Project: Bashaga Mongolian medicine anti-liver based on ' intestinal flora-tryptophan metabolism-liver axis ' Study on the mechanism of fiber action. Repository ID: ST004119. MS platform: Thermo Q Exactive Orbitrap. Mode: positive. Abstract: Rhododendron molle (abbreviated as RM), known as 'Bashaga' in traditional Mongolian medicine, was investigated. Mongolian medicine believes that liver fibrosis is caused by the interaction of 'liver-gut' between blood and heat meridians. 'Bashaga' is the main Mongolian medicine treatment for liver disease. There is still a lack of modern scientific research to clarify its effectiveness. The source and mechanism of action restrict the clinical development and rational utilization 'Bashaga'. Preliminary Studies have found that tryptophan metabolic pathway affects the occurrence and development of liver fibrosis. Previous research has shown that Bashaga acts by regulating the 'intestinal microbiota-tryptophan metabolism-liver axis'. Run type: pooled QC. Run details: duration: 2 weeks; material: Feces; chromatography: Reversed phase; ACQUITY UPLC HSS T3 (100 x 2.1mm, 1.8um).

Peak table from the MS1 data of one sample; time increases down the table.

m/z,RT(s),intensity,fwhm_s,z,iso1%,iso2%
219.2109,437,4.5e5,20,-,-,-
256.2354,437,3.9e5,13,-,-,-
245.1903,437,3.6e5,11,-,-,-
277.1207,437,3.3e5,6,-,-,-
291.2321,437,3.2e5,22,-,-,-
195.1747,437,3.0e5,9,-,-,-
287.6504,437,3.0e5,9,-,-,-
393.3512,437,1.5e5,9,-,-,-
276.1234,439,5.2e5,9,-,-,-
454.2506,439,4.0e5,9,-,-,-
333.2426,439,2.7e5,9,-,-,-
297.6345,439,2.2e5,11,-,-,-
277.2165,441,1.4e6,20,1,22,-
333.2040,441,9.9e5,11,-,-,-
683.5067,441,9.4e5,9,1,45,-
728.4064,441,8.5e5,22,1,39,-
347.2218,441,6.9e5,15,-,-,-
371.2584,441,5.4e5,7,-,-,-
746.4893,441,4.7e5,13,-,-,-
407.2948,441,3.1e5,9,-,-,-
311.2218,441,3.1e5,24,-,-,-
504.3079,441,2.7e5,9,-,-,-
552.4028,441,2.6e5,20,-,-,-
601.3121,441,2.6e5,15,-,-,-
265.2529,441,2.1e5,30,-,-,-
459.3106,441,1.9e5,15,-,-,-
497.3240,441,1.4e5,17,-,-,-
325.2376,443,6.7e5,13,-,-,-
275.2009,443,5.1e5,15,-,-,-
275.2219,443,5.1e5,9,-,-,-
291.1958,443,3.6e5,13,-,-,-
309.2064,443,2.2e5,11,-,-,-
331.1886,443,1.4e5,9,-,-,-
237.2216,445,1.2e6,9,1,19,-
641.4025,445,3.4e5,9,-,-,-
385.3469,445,3.3e5,15,-,-,-
189.1276,445,2.6e5,24,-,-,-
155.0104,445,2.3e5,24,-,-,-
412.3658,445,1.6e5,37,-,-,-
296.1465,448,8.7e5,9,1,22,-
481.3128,448,4.9e5,11,-,-,-
310.2379,448,2.6e5,17,-,-,-
184.0737,448,2.4e5,13,-,-,-
104.1076,448,2.0e5,20,-,-,-
443.3526,450,1.9e6,11,1,31,-
349.2353,450,9.7e5,9,-,-,-
491.2749,450,9.0e5,15,1,27,-
309.2426,450,8.7e5,9,-,-,-
426.3453,450,6.4e5,7,-,-,-
468.3087,450,4.3e5,9,-,-,-
525.3557,450,3.9e5,7,-,-,-
344.2799,450,3.9e5,9,-,-,-
661.5247,450,3.6e5,20,1,40,-
162.0552,450,3.0e5,13,-,-,-
425.3053,450,2.7e5,26,-,-,-
483.3085,450,2.4e5,13,-,-,-
327.2530,450,1.7e5,9,-,-,-
329.2689,452,1.8e6,11,-,-,-
465.1654,452,1.5e6,7,-,-,-
460.2098,452,7.9e5,7,-,-,-
297.2427,452,7.5e5,13,1,19,-
423.3261,452,6.8e5,13,-,-,-
473.3265,452,4.7e5,11,-,-,-
488.2410,452,4.7e5,9,-,-,-
919.5680,452,2.1e5,11,3,92,-
481.3293,452,2.0e5,20,-,-,-
433.3320,452,2.0e5,15,-,-,-
130.1542,452,1.8e5,83,-,-,-
300.2722,452,1.7e5,9,-,-,-
461.3264,452,1.6e5,52,-,-,-
303.2321,452,1.5e5,33,-,-,-
437.3264,452,1.5e5,24,-,-,-
247.0579,452,1.5e5,17,-,-,-
397.2956,452,1.5e5,11,-,-,-
351.2511,454,1.2e6,11,-,-,-
459.3471,454,1.1e6,11,-,-,-
428.3737,454,1.1e6,9,1,30,-
311.2583,454,1.0e6,9,-,-,-
415.3209,454,9.3e5,11,1,36,-
293.2477,454,6.8e5,17,1,21,-
556.3693,454,3.8e5,13,-,-,-
383.3312,454,3.5e5,17,1,41,-
186.0763,454,2.8e5,7,-,-,-
278.1878,454,2.6e5,11,-,-,-
126.0554,454,2.4e5,13,-,-,-
243.2111,454,2.0e5,17,-,-,-
920.5718,454,1.4e5,9,-,-,-
401.3418,456,7.7e5,11,1,25,-
261.2215,456,7.4e5,9,-,-,-
314.2773,456,3.7e5,20,-,-,-
371.2797,459,8.0e5,20,-,-,-
431.3124,459,6.1e5,11,-,-,-
320.1048,459,5.7e5,7,-,-,-
397.3105,459,3.5e5,11,-,-,-
229.1438,459,3.2e5,11,-,-,-
439.3209,461,2.3e6,9,1,21,-
539.3196,461,6.3e5,7,-,-,-
398.2417,461,6.0e5,9,-,-,-
148.1334,461,5.9e5,11,-,-,-
502.2910,461,4.7e5,13,-,-,-
387.2896,461,3.2e5,11,-,-,-
186.2220,461,3.1e5,17,-,-,-
233.1539,461,2.9e5,9,-,-,-
471.3100,461,2.4e5,24,-,-,-
499.3265,461,2.2e5,7,-,-,-
387.2531,461,1.6e5,9,-,-,-
485.3255,461,1.4e5,15,-,-,-
109.0229,463,2.1e6,9,-,-,-
313.2739,463,1.8e6,17,-,-,-
141.9589,463,9.7e5,9,-,-,-
295.2633,463,8.2e5,17,-,-,-
554.4209,463,7.3e5,13,-,-,-
144.0658,463,6.3e5,13,-,-,-
460.2801,463,4.9e5,9,-,-,-
199.9756,463,3.7e5,13,-,-,-
331.2845,463,3.4e5,9,-,-,-
108.0234,463,3.1e5,87,-,-,-
344.3526,463,3.1e5,9,-,-,-
180.9900,463,2.7e5,22,-,-,-
130.5219,463,2.5e5,59,-,-,-
454.3894,463,2.3e5,13,-,-,-
389.7504,463,1.6e5,54,-,-,-
355.2635,465,4.3e5,15,-,-,-
112.5201,467,5.3e5,48,-,-,-
659.3538,467,5.2e5,17,1,51,-
321.2426,467,4.1e5,20,-,-,-
501.3037,467,3.6e5,7,-,-,-
543.2922,467,3.1e5,15,-,-,-
441.3369,469,1.7e6,9,1,36,-
271.2270,469,1.6e6,9,-,-,-
193.1591,469,1.5e6,11,-,-,-
177.1641,469,1.1e6,9,-,-,-
233.1902,469,1.1e6,9,-,-,-
189.1641,469,1.0e6,11,-,-,-
175.1485,469,9.5e5,11,-,-,-
391.3364,469,9.0e5,7,-,-,-
237.2216,469,8.8e5,9,-,-,-
702.4637,469,8.6e5,15,1,34,-
219.1746,469,8.4e5,11,-,-,-
255.2321,469,8.0e5,7,-,-,-
203.1798,469,7.5e5,11,-,-,-
337.2739,469,7.5e5,11,-,-,-
187.1485,469,7.4e5,11,-,-,-
215.1797,469,7.3e5,11,-,-,-
221.1902,469,7.1e5,9,-,-,-
201.1640,469,7.1e5,9,-,-,-
473.3091,469,5.5e5,9,-,-,-
225.2215,469,3.9e5,9,-,-,-
385.3468,469,3.4e5,11,-,-,-
173.1328,469,3.2e5,11,-,-,-
217.1955,469,2.9e5,11,-,-,-
253.2165,469,2.8e5,11,-,-,-
235.2059,469,2.6e5,7,-,-,-
326.2878,469,2.5e5,13,-,-,-
177.1277,469,2.1e5,13,-,-,-
804.5310,469,2.0e5,11,-,-,-
397.3470,469,1.9e5,15,-,-,-
453.3370,469,1.6e5,31,-,-,-
442.3766,469,1.4e5,13,-,-,-
544.3382,472,1.2e6,9,1,37,-
415.3035,472,8.0e5,7,-,-,-
485.3628,472,7.8e5,9,-,-,-
359.2947,472,6.8e5,7,-,-,-
411.3263,472,5.6e5,15,-,-,-
133.1015,472,5.3e5,13,-,-,-
231.1747,472,4.7e5,11,-,-,-
259.2058,472,4.5e5,13,-,-,-
288.6412,472,4.4e5,9,-,-,-
219.2110,472,3.5e5,9,-,-,-
121.1016,472,3.3e5,11,-,-,-
360.2279,472,3.3e5,61,2,67,-
145.1014,472,3.1e5,11,-,-,-
159.1170,472,3.1e5,13,-,-,-
221.1538,472,3.0e5,11,-,-,-
429.3370,472,2.6e5,20,-,-,-
119.0860,472,2.6e5,26,-,-,-
191.1796,472,2.4e5,13,-,-,-
217.1590,472,2.0e5,11,-,-,-
131.0858,472,1.9e5,13,-,-,-
247.1679,472,1.5e5,30,-,-,-
203.1433,472,1.5e5,9,-,-,-
365.2690,474,2.1e6,9,-,-,-
353.1777,474,1.0e6,9,-,-,-
480.3451,474,8.7e5,9,1,26,-
110.5223,474,7.9e5,15,-,-,-
407.3311,474,7.4e5,13,1,39,-
599.3947,474,6.2e5,9,-,-,-
237.1851,474,2.5e5,15,-,-,-
373.2740,474,2.5e5,28,-,-,-
721.3974,474,2.5e5,9,-,-,-
351.1470,474,2.3e5,11,-,-,-
487.3412,474,1.7e5,26,-,-,-
464.2903,474,1.6e5,11,-,-,-
249.1851,476,1.8e6,9,1,21,-
716.4427,476,1.6e6,15,1,34,-
482.3609,476,8.4e5,9,-,-,-
320.1049,476,6.1e5,11,-,-,-
112.5201,476,5.4e5,13,-,-,-
407.3158,476,2.8e5,20,-,-,-
151.0756,476,1.9e5,17,-,-,-
